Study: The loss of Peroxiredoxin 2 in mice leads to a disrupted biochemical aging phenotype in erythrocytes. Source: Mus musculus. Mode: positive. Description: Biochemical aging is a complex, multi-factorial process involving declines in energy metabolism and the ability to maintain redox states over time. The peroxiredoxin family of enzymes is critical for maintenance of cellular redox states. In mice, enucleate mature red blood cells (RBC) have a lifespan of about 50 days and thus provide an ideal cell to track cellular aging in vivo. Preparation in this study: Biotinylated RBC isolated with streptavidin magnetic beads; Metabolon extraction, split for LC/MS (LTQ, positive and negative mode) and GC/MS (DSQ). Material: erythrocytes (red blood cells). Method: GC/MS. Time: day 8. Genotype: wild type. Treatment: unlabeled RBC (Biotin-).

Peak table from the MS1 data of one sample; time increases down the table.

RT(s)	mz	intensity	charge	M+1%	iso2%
1036	339.3	6.1e4	-	-	-
1037	343.1	1.3e5	-	-	-
1037	431.2	7.6e4	-	-	-
1037	134.3	6.6e4	-	-	-
1037	57.2	7.5e4	-	-	-
1037	197.2	8.8e4	-	-	-
1037	400.3	8.5e4	-	-	-
1038	265.2	1.4e5	-	-	-
1038	119.1	7.8e4	-	-	-
1038	72.4	2.5e5	-	-	-
1038	253.1	7.2e4	-	-	-
1038	278.5	7.2e4	-	-	-
1038	239.1	6.1e4	1	27	-
1038	132.3	8.3e4	-	-	-
1038	118.7	6.2e4	-	-	-
1039	327.0	2.2e5	-	-	-
1039	115.1	6.5e4	-	-	-
1039	222.3	6.1e4	-	-	-
1039	55.1	8.9e4	-	-	-
1039	204.8	8.8e4	-	-	-
1039	489.3	6.2e4	-	-	-
1039	429.1	2.1e5	-	-	-
1039	280.2	1.4e5	-	-	-
1039	248.7	1.2e5	-	-	-
1039	195.1	6.8e4	-	-	-
1039	279.3	6.5e4	-	-	-
1040	356.2	7.7e4	-	-	-
1040	503.3	6.2e4	-	-	-
1040	96.7	1.3e5	-	-	-
1041	132.8	2.0e5	-	-	-
1041	103.0	6.8e4	-	-	-
1041	197.0	6.8e4	-	-	-
1041	223.2	6.4e4	-	-	-
1041	266.2	7.3e4	-	-	-
1041	121.1	8.2e4	-	-	-
1041	340.2	8.1e4	-	-	-
1041	315.1	6.1e4	-	-	-
1042	194.2	1.1e5	-	-	-
1042	119.0	9.4e4	-	-	-
1042	342.8	8.7e4	-	-	-
